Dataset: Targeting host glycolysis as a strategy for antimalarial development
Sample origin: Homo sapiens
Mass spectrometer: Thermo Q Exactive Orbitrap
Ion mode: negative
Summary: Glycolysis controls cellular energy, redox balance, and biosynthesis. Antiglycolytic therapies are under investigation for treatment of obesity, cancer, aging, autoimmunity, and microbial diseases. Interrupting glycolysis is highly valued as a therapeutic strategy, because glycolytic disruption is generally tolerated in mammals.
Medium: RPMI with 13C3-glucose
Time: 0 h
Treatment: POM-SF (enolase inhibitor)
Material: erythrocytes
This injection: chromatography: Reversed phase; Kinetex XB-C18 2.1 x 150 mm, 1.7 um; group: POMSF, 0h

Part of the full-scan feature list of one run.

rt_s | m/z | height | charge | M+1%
65 | 75.007 | 9.1e5 | - | -
65 | 72.991 | 5.2e5 | - | -
65 | 91.029 | 1.1e5 | - | -
65 | 60.018 | 4.8e4 | - | -
65 | 68.013 | 1.8e6 | - | -
65 | 83.023 | 1.5e6 | - | -
65 | 98.023 | 8.7e5 | - | -
65 | 611.145 | 5.1e5 | 1 | 23
65 | 305.069 | 4.3e5 | 2 | 18
65 | 65.997 | 3.5e5 | - | -
65 | 354.061 | 2.9e5 | 1 | 12
65 | 96.008 | 2.1e5 | - | -
65 | 338.067 | 1.2e5 | - | -
65 | 168.027 | 9.5e4 | - | -
65 | 633.127 | 3.4e4 | - | -
65 | 304.061 | 3.1e4 | - | -
65 | 306.067 | 3.0e4 | - | -
65 | 322.071 | 2.1e4 | - | -
65 | 376.043 | 2.0e4 | - | -
66 | 565.048 | 1.2e5 | - | -
66 | 211.929 | 9.3e4 | - | -
66 | 606.074 | 3.7e4 | - | -
66 | 302.534 | 1.8e4 | - | -
67 | 134.893 | 8.3e6 | - | -
67 | 96.968 | 3.2e6 | - | -
67 | 60.016 | 2.9e6 | 1 | 1
67 | 136.890 | 2.6e6 | - | -
67 | 135.893 | 9.3e5 | - | -
67 | 259.022 | 8.3e5 | 1 | 10
67 | 132.899 | 4.1e5 | - | -
67 | 137.890 | 3.1e5 | - | -
67 | 261.038 | 2.9e5 | - | -
67 | 147.029 | 2.7e5 | - | -
67 | 262.032 | 2.3e5 | - | -
67 | 425.081 | 2.1e5 | - | -
67 | 175.035 | 1.1e5 | - | -
67 | 300.049 | 9.2e4 | - | -
67 | 260.089 | 8.2e4 | - | -
67 | 319.043 | 6.6e4 | - | -
67 | 207.014 | 6.5e4 | - | -
67 | 138.889 | 6.5e4 | - | -
67 | 289.033 | 6.2e4 | - | -
67 | 247.093 | 6.0e4 | - | -
67 | 274.105 | 4.7e4 | - | -
67 | 349.054 | 3.8e4 | - | -
67 | 292.043 | 2.5e4 | - | -
67 | 185.056 | 2.0e4 | - | -
67 | 146.045 | 8.4e6 | 1 | 5
67 | 132.029 | 7.1e6 | 1 | 5
67 | 195.050 | 6.4e6 | 1 | 7
67 | 128.034 | 1.3e6 | 1 | 5
67 | 70.944 | 9.8e5 | - | -
67 | 163.839 | 9.4e5 | - | -
67 | 165.836 | 9.2e5 | - | -
67 | 92.926 | 8.4e5 | - | -
67 | 191.055 | 7.9e5 | - | -
67 | 165.039 | 7.4e5 | - | -
67 | 177.039 | 7.3e5 | - | -
67 | 133.013 | 7.0e5 | - | -
67 | 72.941 | 6.5e5 | - | -
67 | 94.923 | 5.6e5 | - | -
67 | 162.841 | 5.0e5 | - | -
67 | 290.088 | 4.4e5 | - | -
67 | 171.005 | 4.3e5 | - | -
67 | 164.839 | 4.3e5 | - | -
67 | 162.838 | 4.0e5 | - | -
67 | 160.841 | 3.9e5 | - | -
67 | 318.076 | 3.6e5 | - | -
67 | 167.833 | 3.1e5 | - | -
67 | 347.040 | 2.7e5 | - | -
67 | 102.054 | 2.3e5 | - | -
67 | 144.868 | 1.9e5 | - | -
67 | 146.865 | 1.9e5 | - | -
67 | 229.011 | 1.9e5 | - | -
67 | 115.002 | 1.8e5 | - | -
67 | 166.834 | 1.8e5 | - | -
67 | 196.894 | 1.7e5 | - | -
67 | 203.067 | 1.5e5 | - | -
67 | 152.045 | 1.3e5 | - | -
67 | 193.034 | 1.2e5 | - | -
67 | 267.072 | 1.2e5 | - | -
67 | 80.973 | 9.2e4 | - | -
67 | 250.093 | 8.4e4 | - | -
67 | 167.996 | 8.2e4 | - | -
67 | 171.040 | 7.7e4 | - | -
67 | 231.018 | 7.6e4 | - | -
67 | 168.831 | 7.6e4 | - | -
67 | 272.089 | 7.1e4 | - | -
67 | 174.946 | 6.1e4 | - | -
67 | 184.985 | 5.7e4 | - | -
67 | 241.012 | 5.1e4 | - | -
67 | 233.077 | 5.0e4 | - | -
67 | 244.022 | 4.7e4 | - | -
67 | 245.043 | 4.6e4 | - | -
67 | 160.060 | 3.7e4 | - | -
68 | 132.945 | 2.9e6 | - | -
68 | 78.957 | 2.6e6 | - | -
68 | 154.927 | 1.3e6 | - | -
68 | 156.924 | 4.5e5 | - | -
68 | 204.004 | 3.3e5 | - | -
68 | 200.932 | 3.3e5 | - | -
68 | 189.988 | 2.8e5 | - | -
68 | 206.001 | 1.2e5 | - | -
68 | 98.972 | 1.2e5 | - | -
68 | 161.011 | 9.6e4 | - | -
68 | 140.011 | 5.3e4 | - | -
68 | 149.011 | 4.1e4 | - | -
69 | 152.882 | 1.8e6 | - | -
69 | 150.885 | 1.8e6 | - | -
69 | 131.045 | 6.8e5 | - | -
69 | 104.034 | 4.9e5 | - | -
69 | 92.926 | 2.5e7 | - | -
69 | 94.924 | 1.6e7 | - | -
69 | 89.023 | 4.8e6 | - | -
69 | 108.900 | 4.7e6 | - | -
69 | 110.897 | 3.1e6 | - | -
69 | 145.061 | 3.1e6 | 1 | 5
69 | 96.921 | 2.6e6 | - | -
69 | 203.020 | 6.6e5 | - | -
69 | 112.894 | 4.6e5 | - | -
69 | 189.004 | 1.2e5 | - | -
70 | 116.971 | 6.5e6 | - | -
70 | 102.955 | 5.2e6 | - | -
70 | 112.984 | 1.9e6 | - | -
70 | 104.952 | 1.7e6 | - | -
70 | 118.929 | 9.1e5 | - | -
70 | 71.012 | 5.9e5 | - | -
70 | 146.982 | 4.7e5 | - | -
70 | 272.098 | 4.2e5 | - | -
70 | 184.959 | 3.5e5 | - | -
70 | 120.926 | 3.2e5 | - | -
70 | 157.011 | 2.8e5 | - | -
70 | 128.958 | 2.8e5 | - | -
70 | 258.892 | 2.4e5 | - | -
70 | 266.963 | 2.2e5 | - | -
70 | 205.017 | 2.1e5 | - | -
70 | 340.895 | 2.1e5 | - | -
70 | 194.988 | 1.9e5 | - | -
70 | 426.941 | 1.8e5 | - | -
70 | 256.934 | 1.8e5 | - | -
70 | 250.860 | 1.7e5 | - | -
70 | 356.869 | 1.7e5 | - | -
70 | 428.938 | 1.7e5 | - | -
70 | 248.863 | 1.6e5 | - | -
70 | 272.908 | 1.6e5 | - | -
70 | 268.960 | 8.6e4 | - | -
71 | 218.042 | 1.6e7 | 1 | 3
71 | 215.032 | 1.4e7 | 1 | 6
71 | 295.050 | 7.6e6 | 1 | 7
71 | 89.023 | 7.6e6 | 1 | 6
71 | 118.968 | 2.0e6 | - | -
71 | 228.071 | 1.4e6 | - | -
71 | 225.061 | 1.1e6 | 1 | 11
71 | 216.027 | 7.0e5 | - | -
71 | 328.058 | 6.7e5 | - | -
71 | 124.006 | 6.5e5 | - | -
71 | 213.017 | 6.1e5 | - | -
71 | 475.030 | 4.7e5 | - | -
71 | 368.983 | 4.5e5 | - | -
71 | 79.955 | 3.9e5 | - | -
71 | 269.088 | 3.6e5 | - | -
71 | 127.050 | 3.6e5 | - | -
71 | 353.009 | 3.5e5 | - | -
71 | 370.980 | 3.2e5 | - | -
71 | 171.026 | 3.1e5 | - | -
71 | 125.034 | 2.7e5 | - | -
71 | 379.012 | 2.6e5 | - | -
71 | 450.986 | 2.3e5 | - | -
71 | 461.015 | 2.2e5 | - | -
71 | 213.049 | 2.2e5 | - | -
71 | 363.038 | 2.1e5 | - | -
71 | 355.006 | 1.9e5 | - | -
71 | 384.957 | 1.8e5 | - | -
71 | 452.983 | 1.8e5 | - | -
71 | 129.018 | 1.6e5 | - | -
71 | 136.050 | 1.5e5 | - | -
71 | 386.954 | 1.5e5 | - | -
71 | 476.988 | 1.5e5 | - | -
71 | 466.959 | 1.4e5 | - | -
71 | 276.992 | 1.3e5 | - | -
71 | 445.041 | 1.1e5 | - | -
71 | 292.966 | 1.1e5 | - | -
71 | 134.035 | 8.5e4 | - | -
71 | 358.995 | 7.8e4 | - | -
71 | 446.943 | 7.7e4 | - | -
71 | 237.091 | 1.8e8 | 1 | 8
71 | 319.094 | 1.4e7 | 1 | 11
71 | 182.065 | 9.4e6 | 1 | 3
71 | 179.055 | 8.2e6 | 1 | 7
71 | 335.069 | 6.1e6 | 1 | 11
71 | 61.987 | 4.6e6 | - | -
71 | 305.079 | 4.4e6 | - | -
71 | 311.024 | 4.2e6 | 1 | 10
71 | 235.075 | 3.5e6 | 1 | 8
71 | 306.076 | 3.1e6 | 1 | 10
71 | 497.172 | 3.0e6 | - | -
71 | 71.012 | 1.9e6 | 1 | 10
71 | 321.053 | 1.8e6 | - | -
71 | 513.146 | 1.7e6 | 1 | 19
71 | 87.007 | 1.7e6 | - | -
71 | 401.098 | 1.6e6 | 1 | 16
71 | 242.087 | 1.5e6 | - | -
71 | 420.165 | 1.5e6 | - | -
71 | 164.054 | 1.5e6 | - | -
71 | 417.072 | 1.4e6 | 1 | 13
71 | 92.033 | 1.4e6 | - | -
71 | 161.044 | 1.4e6 | 1 | 8
71 | 417.155 | 1.4e6 | - | -
71 | 122.974 | 1.3e6 | - | -
71 | 119.034 | 1.3e6 | - | -
71 | 113.023 | 1.2e6 | - | -
71 | 120.037 | 1.2e6 | - | -
71 | 116.033 | 1.1e6 | - | -
71 | 238.089 | 1.1e6 | - | -
71 | 475.190 | 8.9e5 | - | -
71 | 74.022 | 7.1e5 | - | -
71 | 499.075 | 6.9e5 | - | -
71 | 393.027 | 6.8e5 | - | -
71 | 143.034 | 6.6e5 | - | -
71 | 253.086 | 6.5e5 | - | -
71 | 102.026 | 6.3e5 | - | -
71 | 403.056 | 6.0e5 | - | -
71 | 387.082 | 5.8e5 | - | -
71 | 377.053 | 5.7e5 | 1 | 20
71 | 483.100 | 4.7e5 | - | -
71 | 595.149 | 3.9e5 | - | -
71 | 227.064 | 3.5e5 | - | -
71 | 122.044 | 3.4e5 | - | -
71 | 324.090 | 3.4e5 | - | -
71 | 395.024 | 3.2e5 | - | -
71 | 90.017 | 3.1e5 | - | -
71 | 581.078 | 3.0e5 | - | -
71 | 131.034 | 3.0e5 | - | -
71 | 344.032 | 2.9e5 | - | -
71 | 321.080 | 2.9e5 | - | -
71 | 362.130 | 2.8e5 | - | -
71 | 61.019 | 2.8e5 | - | -
71 | 485.059 | 2.7e5 | - | -
71 | 130.050 | 2.6e5 | - | -
71 | 433.045 | 2.5e5 | - | -
71 | 149.044 | 2.5e5 | - | -
71 | 118.050 | 2.3e5 | - | -
71 | 469.085 | 2.3e5 | - | -
71 | 501.033 | 2.3e5 | - | -
71 | 134.044 | 2.2e5 | - | -
71 | 597.052 | 1.9e5 | - | -
71 | 340.064 | 1.8e5 | - | -
71 | 133.040 | 1.5e5 | - | -
71 | 115.030 | 1.5e5 | - | -
71 | 583.036 | 1.2e5 | - | -
71 | 365.139 | 1.1e5 | - | -
71 | 156.026 | 1.0e5 | - | -
71 | 240.080 | 1.0e5 | - | -
71 | 655.010 | 1.0e5 | - | -
71 | 170.042 | 1.0e5 | - | -
71 | 337.054 | 9.5e4 | - | -
71 | 99.007 | 9.3e4 | - | -
71 | 468.957 | 9.1e4 | - | -
71 | 200.053 | 9.0e4 | - | -
71 | 152.054 | 8.1e4 | - | -
71 | 310.075 | 8.1e4 | - | -
72 | 114.055 | 1.2e6 | - | -
72 | 88.039 | 1.0e6 | - | -
72 | 515.048 | 3.6e5 | - | -
72 | 196.058 | 2.4e5 | - | -
72 | 575.005 | 7.1e4 | - | -
73 | 116.070 | 3.3e6 | 1 | 6
73 | 101.023 | 1.0e6 | - | -
73 | 256.059 | 4.4e5 | - | -
73 | 85.028 | 1.8e5 | - | -
73 | 220.082 | 1.7e5 | - | -
73 | 200.032 | 7.8e4 | - | -
73 | 83.012 | 4.7e4 | - | -
73 | 130.086 | 1.5e7 | 1 | 6
73 | 60.016 | 6.8e6 | - | -
73 | 212.090 | 2.3e6 | - | -
73 | 61.016 | 1.6e6 | - | -
73 | 180.066 | 1.5e6 | - | -
73 | 198.074 | 1.4e6 | - | -
73 | 188.045 | 9.5e5 | - | -
73 | 148.043 | 9.2e5 | - | -
73 | 138.055 | 8.2e5 | - | -
73 | 132.011 | 6.7e5 | - | -
73 | 135.030 | 6.0e5 | - | -
73 | 228.064 | 4.9e5 | - | -
73 | 313.161 | 4.6e5 | - | -
73 | 612.344 | 4.5e5 | 1 | 32
73 | 190.042 | 3.6e5 | - | -
73 | 263.097 | 3.1e5 | - | -
73 | 214.048 | 3.0e5 | - | -
73 | 204.019 | 2.8e5 | - | -
73 | 294.093 | 2.1e5 | - | -
73 | 134.046 | 1.8e5 | - | -
73 | 275.054 | 1.4e5 | - | -
73 | 380.914 | 1.3e5 | - | -
73 | 357.050 | 1.1e5 | - | -
73 | 150.055 | 9.8e4 | - | -
73 | 211.127 | 9.1e4 | - | -
73 | 390.240 | 5.7e4 | - | -
74 | 116.971 | 5.9e6 | 1 | 2
74 | 221.121 | 2.7e6 | 1 | 9
74 | 374.245 | 2.3e6 | 1 | 22
74 | 434.266 | 1.5e6 | 1 | 25
74 | 239.077 | 1.4e6 | - | -
74 | 410.222 | 7.9e5 | 1 | 21
74 | 173.103 | 7.3e5 | 1 | 9
74 | 420.250 | 6.8e5 | 1 | 28
74 | 353.049 | 6.8e5 | 1 | 18
74 | 198.975 | 4.0e5 | - | -
74 | 168.066 | 2.9e5 | - | -
74 | 299.099 | 2.3e5 | - | -
74 | 214.949 | 2.3e5 | - | -
74 | 207.105 | 2.3e5 | - | -
74 | 282.937 | 1.9e5 | - | -
74 | 364.940 | 1.8e5 | - | -
74 | 362.982 | 1.7e5 | - | -
74 | 314.924 | 1.1e5 | - | -
74 | 231.062 | 1.1e5 | - | -
74 | 166.050 | 8.4e4 | - | -
74 | 332.864 | 7.8e4 | - | -
74 | 258.931 | 7.3e4 | - | -
74 | 230.923 | 7.0e4 | - | -
74 | 247.037 | 6.3e4 | - | -
74 | 374.969 | 6.1e4 | - | -
74 | 330.867 | 5.9e4 | - | -
74 | 156.924 | 5.9e4 | - | -
74 | 386.859 | 5.7e4 | - | -
74 | 210.060 | 4.8e4 | - | -
75 | 127.000 | 7.5e6 | 1 | 3
75 | 142.974 | 1.4e6 | 1 | 4
75 | 209.004 | 6.5e5 | - | -
75 | 164.071 | 5.1e5 | - | -
75 | 291.007 | 5.1e5 | - | -
75 | 296.952 | 3.9e5 | - | -
75 | 280.978 | 3.7e5 | - | -
75 | 378.956 | 3.4e5 | - | -
75 | 394.929 | 3.0e5 | - | -
75 | 312.927 | 2.2e5 | - | -
75 | 404.958 | 2.1e5 | - | -
75 | 154.927 | 1.9e5 | - | -
75 | 476.933 | 1.9e5 | - | -
75 | 298.950 | 1.8e5 | - | -
75 | 354.911 | 1.6e5 | - | -
75 | 370.885 | 1.5e5 | - | -
75 | 460.959 | 1.3e5 | - | -
75 | 410.903 | 1.3e5 | - | -
75 | 200.972 | 1.3e5 | - | -
75 | 372.882 | 1.2e5 | - | -
75 | 356.908 | 1.2e5 | - | -
75 | 282.976 | 1.1e5 | - | -
75 | 452.888 | 9.0e4 | - | -
75 | 404.003 | 9.0e4 | - | -
75 | 290.879 | 8.8e4 | - | -
75 | 462.917 | 8.7e4 | - | -
75 | 164.956 | 8.5e4 | - | -
75 | 216.946 | 8.3e4 | - | -
75 | 412.901 | 7.4e4 | - | -
75 | 338.938 | 7.4e4 | - | -
75 | 373.024 | 7.1e4 | - | -
75 | 170.901 | 6.9e4 | - | -
75 | 454.885 | 6.6e4 | - | -
75 | 165.040 | 6.5e4 | - | -
75 | 382.911 | 6.4e4 | - | -
75 | 436.915 | 5.9e4 | - | -
75 | 396.888 | 5.3e4 | - | -
75 | 103.030 | 5.3e4 | - | -
75 | 552.862 | 4.9e4 | - | -
75 | 560.933 | 4.9e4 | - | -
75 | 663.080 | 4.1e4 | - | -
75 | 141.016 | 3.6e7 | 1 | 4
75 | 223.019 | 2.4e6 | 1 | 7
75 | 320.997 | 1.4e6 | - | -
75 | 305.023 | 1.4e6 | 1 | 10
75 | 306.981 | 4.5e5 | - | -
75 | 178.972 | 4.1e5 | - | -
75 | 388.985 | 3.1e5 | - | -
75 | 500.977 | 2.5e5 | - | -
75 | 224.978 | 2.4e5 | - | -
75 | 373.011 | 2.2e5 | - | -
75 | 322.955 | 1.8e5 | - | -
75 | 396.927 | 1.6e5 | - | -
75 | 213.085 | 1.4e5 | - | -
75 | 380.953 | 1.4e5 | - | -
75 | 469.029 | 1.3e5 | - | -
75 | 492.906 | 1.2e5 | - | -
75 | 582.980 | 1.2e5 | - | -
75 | 558.936 | 1.1e5 | - | -
75 | 298.911 | 1.1e5 | - | -
75 | 322.995 | 1.1e5 | - | -
75 | 246.075 | 9.4e4 | - | -
75 | 186.037 | 8.7e4 | - | -
75 | 544.920 | 8.6e4 | - | -
75 | 288.882 | 8.4e4 | - | -
75 | 568.964 | 7.8e4 | - | -
75 | 218.994 | 7.3e4 | - | -
75 | 189.040 | 7.2e4 | - | -
75 | 364.979 | 7.0e4 | - | -
75 | 494.904 | 6.4e4 | - | -
75 | 309.068 | 6.1e4 | - | -
75 | 502.935 | 5.7e4 | - | -
